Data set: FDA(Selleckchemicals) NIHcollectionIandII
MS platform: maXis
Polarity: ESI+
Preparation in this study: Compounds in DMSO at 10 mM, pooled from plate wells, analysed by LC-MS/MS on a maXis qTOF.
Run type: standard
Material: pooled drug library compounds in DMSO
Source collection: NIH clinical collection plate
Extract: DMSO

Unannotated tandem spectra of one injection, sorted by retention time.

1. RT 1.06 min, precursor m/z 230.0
81.9 0.052, 96.6 0.057, 98.0 0.054, 102.4 0.057, 117.0 0.054
122.0 0.055, 122.3 0.048, 129.0 0.050, 133.0 0.055, 145.9 0.067
146.9 0.058, 151.0 0.053, 161.0 0.058, 163.9 0.053, 187.0 0.117
187.9 0.057, 190.0 0.060, 193.9 0.052, 205.0 0.073, 210.9 0.078
228.2 0.050, 230.0 1.000

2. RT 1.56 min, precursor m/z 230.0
101.1 0.049, 103.9 0.044, 142.0 0.048, 159.0 0.045, 159.1 0.057
165.9 0.046, 169.0 0.079, 171.1 0.046, 172.4 0.055, 173.1 0.049
174.0 0.046, 184.1 0.062, 187.0 0.048, 189.0 0.048, 193.2 0.046
194.0 0.055, 194.9 0.051, 203.1 0.055, 213.0 0.044, 215.0 0.051
230.0 1.000, 230.1 0.046

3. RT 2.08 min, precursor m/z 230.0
110.3 0.067, 115.0 0.075, 131.0 0.076, 142.0 0.090, 145.9 0.054
151.0 0.080, 152.4 0.086, 158.1 0.093, 163.9 0.151, 164.0 0.082
172.0 0.076, 173.9 0.097, 183.1 0.073, 186.9 0.108, 193.1 0.114
194.0 0.069, 211.2 0.078, 213.0 0.160, 213.8 0.078, 220.0 0.129
230.0 1.000

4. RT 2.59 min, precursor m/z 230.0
48.7 0.050, 52.3 0.051, 91.1 0.046, 99.0 0.048, 143.4 0.044
145.9 0.106, 146.9 0.056, 154.0 0.048, 155.4 0.045, 157.0 0.049
158.1 0.060, 164.0 0.044, 166.6 0.053, 174.0 0.050, 176.9 0.051
186.6 0.048, 187.0 0.055, 195.1 0.051, 203.0 0.045, 213.0 0.046
215.0 0.045, 230.0 1.000

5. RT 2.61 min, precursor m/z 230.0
78.5 0.035, 87.0 0.050, 114.0 0.038, 123.0 0.037, 129.0 0.035
136.1 0.036, 145.9 0.044, 155.0 0.048, 157.0 0.035, 159.4 0.037
170.1 0.036, 172.0 0.036, 174.0 0.061, 181.1 0.045, 187.0 0.075
187.0 0.067, 187.1 0.037, 188.0 0.045, 189.0 0.035, 195.9 0.035
201.3 0.047, 230.0 1.000

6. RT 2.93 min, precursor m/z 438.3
110.1 0.128, 115.3 0.043, 138.1 0.194, 139.1 0.071, 140.1 0.040
183.2 0.051, 213.1 0.033, 224.1 0.067, 225.1 0.033, 236.0 0.036
236.1 0.073, 252.1 0.183, 253.1 0.055, 319.2 0.041, 321.0 0.041
335.2 0.058, 349.2 1.000, 350.2 0.311, 351.2 0.042, 352.1 0.047
436.2 0.033, 438.3 0.662

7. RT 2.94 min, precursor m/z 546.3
68.7 0.030, 84.5 0.027, 110.1 0.031, 111.1 0.032, 133.6 0.028
181.2 0.035, 217.1 0.025, 224.0 0.051, 225.0 0.027, 232.0 0.028
256.2 0.032, 279.1 0.033, 347.2 0.028, 349.7 0.029, 350.0 0.037
350.1 1.000, 350.3 0.032, 351.1 0.124, 352.1 0.297, 353.1 0.134
379.1 0.026, 546.2 0.037

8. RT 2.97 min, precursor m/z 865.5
78.1 0.041, 183.2 0.035, 204.1 0.106, 233.2 0.038, 234.1 0.035
236.4 0.032, 253.0 0.037, 334.5 0.046, 391.5 0.034, 427.1 0.044
444.2 1.000, 444.3 0.028, 444.8 0.024, 445.2 0.284, 446.2 0.104
457.1 0.031, 642.1 0.032, 769.7 0.034, 865.5 0.053

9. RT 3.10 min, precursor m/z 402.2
74.6 0.053, 119.2 0.041, 187.1 0.052, 257.1 0.036, 262.2 0.036
268.1 0.037, 299.1 0.050, 370.4 0.058, 375.2 0.051, 399.3 0.045
402.2 1.000, 402.2 0.778

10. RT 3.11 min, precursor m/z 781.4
266.0 0.027, 296.0 0.023, 328.0 0.024, 377.8 0.021, 380.2 0.021
402.0 0.023, 402.2 0.130, 402.2 1.000, 403.2 0.088, 403.2 0.289
404.2 0.070, 458.9 0.025

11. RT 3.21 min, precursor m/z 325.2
91.0 0.071, 96.5 0.068, 100.1 0.076, 105.0 0.104, 118.1 0.174
149.1 0.076, 177.1 0.071, 193.0 0.084, 214.0 0.068, 226.9 0.076
233.2 0.303, 234.2 0.070, 237.1 0.078, 245.1 0.071, 267.3 0.080
285.3 0.070, 286.4 0.107, 302.5 0.071, 303.1 0.084, 310.2 0.258
323.2 0.070, 325.2 1.000

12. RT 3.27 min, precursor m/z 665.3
130.1 0.100, 135.0 0.095, 155.1 0.095, 175.0 0.100, 190.1 0.104
191.1 0.108, 227.0 0.104, 253.0 0.100, 263.0 0.115, 277.0 0.164
285.2 0.122, 302.2 0.858, 323.1 0.139, 334.1 0.104, 360.1 0.124
364.1 1.000, 365.1 0.203, 366.1 0.325, 367.1 0.113, 623.0 0.106
663.2 0.100, 665.3 0.573

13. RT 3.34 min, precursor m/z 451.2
169.4 0.053, 173.0 0.055, 215.0 0.044, 293.1 0.066, 295.2 0.049
299.0 0.059, 312.1 0.059, 343.0 0.064, 394.2 0.064, 395.1 0.043
395.2 0.050, 408.2 0.086, 409.2 0.045, 413.3 0.048, 423.2 0.374
424.2 0.082, 425.2 0.054, 449.0 0.051, 451.2 1.000, 451.3 0.064

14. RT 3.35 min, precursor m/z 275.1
56.2 0.069, 96.9 0.098, 107.0 0.075, 131.0 0.093, 157.1 0.114
163.0 0.069, 165.1 0.071, 167.1 0.132, 167.1 0.087, 172.0 0.089
180.1 0.094, 186.1 0.073, 203.0 0.067, 204.0 0.075, 213.9 0.102
214.6 0.098, 230.1 1.000, 230.1 0.085, 231.1 0.254, 232.1 0.362
233.0 0.087, 233.1 0.069

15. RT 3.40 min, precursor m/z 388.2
92.9 0.092, 129.1 0.111, 138.1 0.096, 143.1 0.100, 155.1 0.087
186.1 0.096, 196.1 0.177, 197.1 0.120, 211.1 0.103, 225.1 0.153
228.8 0.090, 240.1 0.090, 244.1 0.094, 265.1 0.090, 276.1 0.092
313.1 0.090, 325.0 0.105, 328.1 1.000, 329.1 0.295, 356.1 0.210
388.1 0.100, 388.2 0.090

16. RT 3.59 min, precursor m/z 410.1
71.5 0.035, 136.0 0.031, 199.1 0.032, 204.1 0.071, 222.3 0.027
223.1 0.033, 264.1 0.057, 286.3 0.029, 292.1 0.036, 295.9 0.037
296.1 0.042, 307.1 0.033, 307.6 0.041, 322.1 0.033, 324.1 0.142
325.1 0.039, 333.1 0.041, 334.0 0.030, 366.1 0.030, 376.0 0.031
409.9 0.031, 410.1 1.000

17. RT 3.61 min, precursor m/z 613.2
250.2 0.064, 296.1 0.032, 297.1 0.034, 300.9 0.032, 316.1 0.039
318.1 1.000, 318.2 0.039, 319.1 0.272, 319.6 0.041, 320.1 0.049
321.2 0.043, 321.9 0.038, 336.1 0.298, 337.1 0.078, 338.1 0.040
343.1 0.033, 360.1 0.032, 368.0 0.045, 419.9 0.033, 540.0 0.039

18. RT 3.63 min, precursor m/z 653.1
172.1 0.072, 184.0 0.081, 184.0 0.081, 194.9 0.076, 230.0 0.098
241.0 0.085, 243.9 0.081, 247.0 0.078, 253.1 0.098, 330.0 0.089
358.0 0.118, 376.0 1.000, 377.0 0.226, 378.0 0.260, 386.0 0.248
387.0 0.161, 388.0 0.268, 441.3 0.081, 452.8 0.094, 487.8 0.090
494.8 0.078, 653.1 0.902

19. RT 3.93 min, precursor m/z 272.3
59.1 0.050, 89.8 0.045, 104.1 0.071, 129.1 0.046, 148.1 0.049
150.0 0.045, 159.1 0.055, 164.9 0.049, 166.1 0.061, 166.9 0.045
167.1 0.045, 177.7 0.045, 181.1 0.089, 182.1 0.045, 209.9 0.055
218.0 0.059, 226.1 0.041, 230.1 0.114, 237.7 0.054, 248.6 0.041
272.1 0.044, 272.3 1.000

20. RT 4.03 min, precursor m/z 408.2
76.8 0.076, 166.1 0.069, 192.1 0.147, 193.1 0.089, 194.1 0.123
208.1 0.327, 209.1 0.071, 209.1 0.185, 210.1 0.108, 221.1 0.071
233.1 0.069, 235.1 0.107, 236.1 0.068, 278.0 0.071, 291.2 1.000
291.2 0.068, 292.1 0.194, 362.2 0.194, 363.2 0.222, 377.7 0.073
397.0 0.089, 408.2 0.290

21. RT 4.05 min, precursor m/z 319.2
105.1 0.026, 158.9 0.024, 188.1 0.027, 244.6 0.030, 263.1 0.026
306.6 0.028, 317.1 0.025, 317.3 0.028, 319.2 1.000, 319.5 0.031

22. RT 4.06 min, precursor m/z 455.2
159.0 0.169, 178.1 0.161, 179.1 0.253, 192.1 0.105, 207.1 0.922
208.1 0.395, 229.1 0.241, 271.1 0.370, 272.1 0.128, 285.1 0.366
286.1 0.128, 300.1 1.000, 300.8 0.113, 301.2 0.195, 306.2 0.117
328.2 0.344, 331.1 0.125, 396.1 0.115, 430.2 0.642, 431.2 0.163
433.1 0.152, 453.3 0.292

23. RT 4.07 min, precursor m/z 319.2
57.6 0.014, 120.8 0.016, 172.1 0.014, 200.8 0.016, 219.9 0.018
221.9 0.020, 247.6 0.016, 280.1 0.017, 308.3 0.016, 319.1 0.017
319.2 1.000, 319.2 0.028, 319.3 0.013, 319.4 0.013

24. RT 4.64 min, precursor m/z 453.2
132.3 0.037, 213.1 0.031, 230.5 0.047, 298.9 0.040, 331.6 0.031
342.2 0.040, 386.1 0.036, 391.9 0.035, 396.3 0.033, 404.3 0.034
413.3 0.039, 423.1 0.041, 434.1 0.039, 453.2 1.000, 453.2 0.032

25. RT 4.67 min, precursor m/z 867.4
372.6 0.022, 453.2 1.000, 454.2 0.188, 455.2 0.125, 456.2 0.051
765.8 0.021

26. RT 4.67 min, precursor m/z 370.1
110.6 0.056, 129.4 0.044, 142.4 0.046, 144.1 0.053, 181.1 0.047
196.1 0.222, 207.0 0.044, 238.1 0.061, 239.1 0.122, 240.1 0.060
252.1 0.082, 266.1 0.106, 268.1 0.063, 268.1 0.045, 283.1 0.079
296.1 0.109, 297.1 0.052, 298.1 0.044, 310.1 0.071, 328.1 0.960
329.1 0.262, 370.1 1.000

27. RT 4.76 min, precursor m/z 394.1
175.9 0.050, 211.1 0.051, 236.7 0.063, 243.1 0.046, 255.6 0.065
271.4 0.056, 273.1 0.045, 276.1 0.047, 296.1 0.049, 307.1 0.051
308.1 0.046, 313.8 0.082, 350.1 0.049, 352.1 0.139, 377.1 0.047
381.1 0.045, 383.7 0.061, 392.2 0.055, 394.1 1.000, 394.3 0.051

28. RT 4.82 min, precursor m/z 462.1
212.0 0.050, 228.1 0.050, 232.6 0.065, 237.1 0.073, 254.1 0.055
268.1 0.055, 274.1 0.058, 297.1 0.065, 309.1 0.062, 346.1 0.055
354.0 0.050, 357.0 0.061, 364.0 0.055, 373.0 0.054, 394.1 1.000
395.1 0.325, 396.1 0.070, 396.2 0.050, 396.2 0.080, 400.1 0.059
412.2 0.132, 435.2 0.078

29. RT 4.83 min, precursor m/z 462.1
205.1 0.066, 208.1 0.060, 223.1 0.057, 225.1 0.108, 234.2 0.053
244.0 0.056, 252.1 0.060, 254.1 0.051, 356.4 0.057, 394.0 0.068
394.1 1.000, 394.9 0.062, 395.1 0.483, 396.1 0.050, 397.4 0.054
399.9 0.059, 402.1 0.054, 408.1 0.065, 412.1 0.093, 413.1 0.047
462.1 0.056

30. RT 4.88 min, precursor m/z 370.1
182.1 0.111, 200.1 0.142, 208.1 0.477, 209.1 0.186, 210.1 0.103
224.1 0.150, 236.1 0.159, 237.1 0.136, 242.1 0.128, 253.1 0.128
254.1 0.169, 255.1 0.117, 268.1 0.178, 269.1 0.111, 280.1 0.184
281.1 0.105, 312.1 1.000, 313.1 0.203, 340.1 0.983, 341.1 0.203
344.8 0.112, 370.1 0.106

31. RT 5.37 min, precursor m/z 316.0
167.1 0.188, 168.1 0.688, 188.0 0.314, 190.0 0.184, 202.0 0.240
203.0 0.275, 212.0 0.291, 216.1 0.172, 222.1 0.298, 224.0 0.306
226.0 0.254, 232.0 0.733, 237.1 0.662, 244.0 1.000, 246.0 0.312
250.0 0.184, 252.0 0.398, 270.0 0.201, 272.0 0.472, 274.0 0.183
298.0 0.220, 316.0 0.351

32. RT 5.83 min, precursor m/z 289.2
61.2 0.053, 101.0 0.060, 121.0 0.072, 141.1 0.074, 160.1 0.078
177.0 0.056, 222.6 0.066, 233.1 0.333, 234.1 0.057, 238.1 0.065
250.9 0.056, 251.1 0.047, 251.9 0.083, 255.9 0.053, 263.6 0.057
273.2 0.074, 274.2 0.065, 278.5 0.072, 286.3 0.071, 289.2 1.000

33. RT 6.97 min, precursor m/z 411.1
185.1 0.015, 226.9 0.021, 266.5 0.019, 279.7 0.017, 279.9 0.015
280.2 0.015, 292.7 0.018, 299.8 0.017, 301.1 0.034, 301.9 0.014
302.8 0.014, 322.4 0.021, 332.0 0.016, 368.8 0.020, 371.2 0.015
372.2 0.018, 410.9 0.020, 411.1 1.000, 411.2 0.010

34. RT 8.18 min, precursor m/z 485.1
225.1 0.020, 308.4 0.021, 310.2 0.017, 321.1 0.020, 330.6 0.017
348.9 0.016, 358.4 0.017, 383.2 0.016, 396.1 0.016, 403.1 0.016
407.8 0.019, 432.4 0.016, 433.8 0.016, 466.2 0.016, 471.5 0.021
478.9 0.016, 479.3 0.017, 481.7 0.017, 482.8 0.017, 483.4 0.015
485.1 1.000, 485.3 0.019

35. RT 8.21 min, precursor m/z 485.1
101.4 0.011, 108.0 0.014, 218.9 0.011, 226.9 0.011, 231.9 0.012
251.1 0.016, 265.8 0.011, 299.1 0.014, 325.8 0.013, 346.2 0.011
351.9 0.011, 376.7 0.016, 402.5 0.010, 402.8 0.013, 410.2 0.010
457.8 0.015, 469.2 0.015, 474.4 0.011, 479.7 0.011, 481.3 0.010
483.3 0.010, 485.1 1.000

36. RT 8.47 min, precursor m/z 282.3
51.8 0.098, 109.1 0.097, 111.1 0.127, 121.1 0.085, 122.5 0.068
125.0 0.074, 126.1 0.073, 137.1 0.085, 141.0 0.070, 142.1 0.183
149.1 0.076, 173.6 0.071, 177.2 0.074, 184.2 0.071, 223.2 0.073
227.2 0.076, 241.2 0.089, 247.2 0.213, 248.3 0.092, 250.2 0.077
265.3 0.363, 282.3 1.000

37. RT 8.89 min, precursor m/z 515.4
70.3 0.085, 108.0 0.082, 162.9 0.082, 227.0 0.082, 235.1 0.085
235.2 0.085, 280.9 0.100, 292.9 0.082, 311.9 0.080, 320.9 0.087
321.1 0.080, 351.2 0.076, 408.8 0.078, 473.1 0.093, 478.2 0.093
515.4 1.000, 515.4 0.080

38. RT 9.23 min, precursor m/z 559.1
220.9 0.020, 224.1 0.018, 225.0 0.019, 278.2 0.024, 287.0 0.022
301.2 0.030, 304.2 0.018, 305.2 0.018, 319.1 0.018, 329.8 0.020
381.3 0.018, 429.8 0.018, 472.2 0.018, 473.3 0.024, 513.8 0.022
517.4 0.018, 547.0 0.022, 550.5 0.018, 555.9 0.021, 557.1 0.018
559.1 1.000, 559.4 0.051

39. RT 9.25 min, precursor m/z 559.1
149.0 0.009, 197.2 0.008, 264.9 0.008, 283.1 0.011, 302.2 0.011
310.9 0.010, 341.0 0.008, 371.1 0.010, 374.1 0.010, 391.9 0.008
424.9 0.010, 444.9 0.013, 446.8 0.008, 455.9 0.009, 492.9 0.008
548.3 0.009, 554.6 0.010, 555.4 0.009, 559.0 0.010, 559.1 1.000
559.3 0.009, 559.4 0.012

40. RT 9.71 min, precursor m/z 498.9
80.7 0.081, 107.8 0.076, 184.9 0.083, 227.0 1.000, 228.9 0.177
294.9 0.155, 314.1 0.076, 320.9 0.078, 336.3 0.099, 362.9 0.129
371.2 0.089, 430.9 0.113, 455.1 0.121, 473.2 0.107, 481.0 0.076
495.8 0.076, 496.3 0.085, 496.6 0.081, 496.8 0.103, 496.9 0.091
497.0 0.089, 497.3 0.085

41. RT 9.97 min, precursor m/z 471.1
78.1 0.021, 97.9 0.024, 116.1 0.124, 128.1 0.046, 172.1 0.214
173.1 0.061, 210.1 0.027, 270.0 0.023, 271.0 0.024, 286.0 0.031
287.0 0.021, 288.0 0.078, 293.9 0.021, 307.2 0.027, 342.1 0.023
354.6 0.025, 395.2 0.035, 395.6 0.026, 412.3 0.024, 469.0 0.024
471.1 1.000, 471.3 0.054

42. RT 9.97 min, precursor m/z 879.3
116.1 0.066, 159.0 0.077, 160.0 0.040, 172.1 0.205, 174.1 0.040
204.1 0.044, 226.9 0.130, 268.0 0.074, 269.0 0.055, 286.0 0.047
305.1 0.041, 362.9 0.058, 446.9 0.042, 447.9 0.042, 467.7 0.041
470.6 0.040, 471.1 1.000, 471.3 0.043, 472.1 0.248, 473.1 0.684
474.1 0.108, 475.1 0.067

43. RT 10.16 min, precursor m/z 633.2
83.5 0.013, 159.0 0.030, 227.0 0.047, 227.0 0.012, 267.0 0.012
294.9 0.016, 358.1 0.013, 362.9 0.071, 363.9 0.022, 373.1 0.018
374.1 0.014, 388.9 0.011, 430.9 0.024, 431.9 0.011, 498.9 0.026
564.8 0.014, 598.4 0.015, 610.4 0.011, 616.2 0.013, 631.4 0.021
633.2 1.000, 633.4 0.020

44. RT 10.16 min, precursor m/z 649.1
159.0 0.106, 208.9 0.058, 227.0 0.110, 228.9 0.067, 240.9 0.076
242.9 0.060, 306.9 0.066, 312.0 0.052, 379.9 0.040, 442.9 0.054
447.9 0.060, 465.2 0.061, 473.1 0.061, 515.9 0.058, 532.3 0.078
582.9 0.057, 645.4 0.054, 646.6 0.046, 647.4 0.133, 648.9 0.066
649.1 1.000, 649.2 0.070

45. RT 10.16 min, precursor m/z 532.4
180.1 0.091, 201.0 0.071, 226.9 0.069, 267.2 0.079, 329.2 0.079
380.3 0.075, 430.9 0.099, 465.2 0.047, 488.3 0.069, 517.5 0.081
521.4 0.166, 521.9 0.152, 522.0 0.071, 529.4 0.138, 529.9 0.091
530.4 0.065, 532.3 0.089, 532.4 1.000, 532.4 0.067, 532.6 0.073

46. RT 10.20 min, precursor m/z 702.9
159.0 0.219, 177.1 0.098, 227.0 1.000, 282.0 0.102, 294.9 0.090
307.3 0.086, 319.1 0.106, 362.9 0.257, 364.3 0.078, 401.8 0.084
430.9 0.731, 431.9 0.145, 465.2 0.092, 465.2 0.080, 498.9 0.532
566.9 0.189, 577.8 0.090, 634.9 0.088, 643.1 0.078, 668.9 0.120
684.4 0.080, 699.4 0.078

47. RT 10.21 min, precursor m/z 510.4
227.0 0.087, 232.1 0.087, 242.9 0.074, 307.9 0.113, 308.8 0.083
314.7 0.087, 328.2 0.081, 373.2 0.100, 442.9 0.059, 499.9 0.122
508.4 0.105, 510.3 1.000

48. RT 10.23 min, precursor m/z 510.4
155.1 0.060, 159.0 0.062, 177.1 0.067, 210.1 0.066, 221.6 0.055
227.0 0.085, 232.1 0.059, 298.1 0.067, 337.3 0.066, 364.7 0.093
371.2 0.053, 373.7 0.115, 397.2 0.055, 444.9 0.059, 499.4 0.119
499.9 0.077, 507.9 0.069, 508.3 0.067, 508.6 0.074, 510.2 0.055
510.3 1.000, 510.5 0.069

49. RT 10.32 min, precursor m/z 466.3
159.0 0.173, 171.0 0.095, 223.0 0.088, 227.0 0.108, 314.2 0.108
327.9 0.086, 328.0 0.081, 393.9 0.086, 455.8 0.101, 466.3 1.000
466.4 0.083, 466.7 0.144

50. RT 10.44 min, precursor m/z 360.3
98.9 0.016, 113.9 0.017, 159.0 0.049, 227.0 0.116, 227.6 0.018
237.9 0.015, 255.4 0.019, 265.3 0.019, 309.7 0.018, 327.3 0.015
354.3 0.017, 358.2 0.019, 358.4 0.016, 360.2 0.016, 360.3 1.000
360.5 0.021, 360.5 0.016

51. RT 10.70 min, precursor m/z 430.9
55.9 0.035, 70.7 0.035, 100.3 0.044, 107.4 0.049, 120.3 0.045
129.7 0.041, 150.0 0.037, 159.0 0.188, 164.1 0.035, 227.0 1.000
227.0 0.033, 228.0 0.075, 294.9 0.060, 295.0 0.044, 361.3 0.044
362.9 0.124, 427.3 0.036, 427.3 0.053, 428.2 0.034, 428.3 0.037
429.3 0.041, 431.3 0.065

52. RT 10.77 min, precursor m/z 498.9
59.6 0.049, 156.2 0.039, 157.1 0.040, 159.0 0.154, 189.0 0.042
197.6 0.052, 216.9 0.039, 227.0 1.000, 228.0 0.066, 229.0 0.071
249.1 0.042, 255.1 0.038, 294.9 0.123, 296.9 0.044, 297.0 0.057
362.9 0.314, 363.9 0.059, 388.9 0.065, 430.9 0.105, 431.0 0.039
496.3 0.097, 496.8 0.069

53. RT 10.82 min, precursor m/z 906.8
159.0 0.139, 227.0 1.000, 228.0 0.095, 294.9 0.117, 354.9 0.117
362.9 0.594, 363.9 0.091, 430.9 0.275, 447.0 0.103, 489.9 0.113
498.9 0.111, 507.0 0.095, 566.9 0.212, 567.9 0.103, 583.9 0.089
634.9 0.420, 635.9 0.109, 702.9 0.408, 770.8 0.339, 838.8 0.154
854.8 0.101, 906.6 0.089

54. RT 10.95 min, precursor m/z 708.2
135.0 0.057, 159.0 0.057, 207.0 0.063, 216.9 0.063, 227.0 0.281
242.9 0.061, 297.0 0.058, 310.8 0.072, 317.0 0.060, 342.5 0.070
352.9 0.057, 362.9 0.085, 384.0 0.055, 430.9 0.116, 434.9 0.058
538.4 0.055, 566.9 0.061, 625.8 0.055, 634.9 0.055, 670.8 0.067
708.2 1.000, 708.3 0.063

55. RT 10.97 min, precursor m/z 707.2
135.0 0.016, 159.0 0.020, 216.9 0.025, 223.1 0.017, 227.0 0.059
311.3 0.018, 357.1 0.017, 362.9 0.018, 364.9 0.016, 372.1 0.018
373.1 0.018, 419.1 0.017, 430.9 0.034, 431.9 0.028, 444.9 0.018
511.3 0.017, 636.4 0.018, 669.3 0.018, 699.8 0.017, 703.8 0.019
705.5 0.028, 707.2 1.000

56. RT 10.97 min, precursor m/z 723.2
201.0 0.045, 227.0 0.159, 249.9 0.050, 282.2 0.053, 299.9 0.047
309.1 0.050, 334.0 0.042, 388.9 0.050, 401.9 0.042, 404.9 0.043
430.9 0.054, 447.9 0.055, 448.9 0.065, 453.9 0.059, 472.9 0.041
496.3 0.053, 498.9 0.044, 583.9 0.062, 719.5 0.063, 721.5 0.067
723.1 1.000, 723.4 0.044

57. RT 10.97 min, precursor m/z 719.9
159.0 0.580, 201.0 0.220, 216.9 0.205, 227.0 1.000, 242.9 0.230
269.0 0.200, 275.1 0.200, 353.9 0.190, 362.9 0.280, 401.9 0.240
430.9 0.250, 446.9 0.260, 447.1 0.220, 498.9 0.195, 499.9 0.200
515.9 0.240, 530.6 0.250, 566.9 0.330, 583.9 0.225, 602.9 0.210
692.8 0.200, 719.9 0.195

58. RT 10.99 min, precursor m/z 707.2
135.0 0.028, 159.0 0.041, 163.0 0.028, 174.9 0.032, 216.9 0.030
227.0 0.047, 242.9 0.038, 295.0 0.035, 363.9 0.029, 368.9 0.034
371.1 0.028, 373.1 0.030, 420.9 0.028, 430.9 0.039, 439.1 0.028
498.9 0.028, 499.9 0.030, 505.0 0.033, 568.9 0.029, 614.9 0.030
705.5 0.054, 707.2 1.000

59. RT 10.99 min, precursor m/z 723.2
159.0 0.100, 227.0 0.084, 309.9 0.060, 311.5 0.053, 311.9 0.049
333.2 0.060, 379.9 0.053, 381.2 0.052, 430.9 0.052, 447.9 0.055
447.9 0.057, 448.9 0.049, 488.9 0.051, 520.9 0.051, 591.2 0.053
676.9 0.055, 685.4 0.124, 686.4 0.104, 687.5 0.049, 721.5 0.082
722.9 0.052, 723.1 1.000

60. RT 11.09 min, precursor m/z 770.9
159.0 0.274, 181.0 0.053, 188.8 0.063, 226.7 0.053, 227.0 1.000
227.3 0.056, 228.0 0.105, 229.3 0.068, 294.9 0.134, 362.9 0.175
371.9 0.054, 403.4 0.053, 430.9 0.406, 498.9 0.327, 499.9 0.054
566.9 0.198, 567.9 0.137, 589.5 0.059, 634.9 0.296, 702.9 0.108
769.1 0.054, 770.9 0.119

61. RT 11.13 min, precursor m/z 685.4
141.0 0.036, 159.0 0.034, 227.0 0.128, 271.0 0.048, 362.9 0.056
378.9 0.035, 430.8 0.040, 431.2 0.041, 447.9 0.055, 451.9 0.039
476.5 0.039, 479.0 0.041, 498.9 0.046, 608.9 0.036, 651.9 0.039
682.2 0.047, 682.9 0.033, 683.5 0.040, 683.6 0.039, 685.0 0.035
685.4 1.000, 685.6 0.039

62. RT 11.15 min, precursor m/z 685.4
159.0 0.066, 227.0 0.071, 232.1 0.042, 242.9 0.061, 356.9 0.043
360.3 0.047, 413.0 0.057, 430.1 0.041, 431.9 0.054, 447.2 0.051
460.9 0.043, 463.9 0.040, 490.9 0.043, 496.3 0.049, 531.3 0.045
550.1 0.040, 584.4 0.045, 654.6 0.050, 680.3 0.042, 685.3 0.042
685.4 1.000, 685.5 0.075

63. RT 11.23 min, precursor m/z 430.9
53.7 0.035, 102.6 0.041, 159.0 0.158, 160.0 0.030, 166.7 0.034
227.0 1.000, 227.2 0.038, 228.0 0.170, 273.2 0.034, 294.9 0.037
320.9 0.031, 362.9 0.043, 364.9 0.031, 385.3 0.029, 392.3 0.030
428.3 0.033, 429.2 0.030, 429.3 0.045, 431.3 0.032
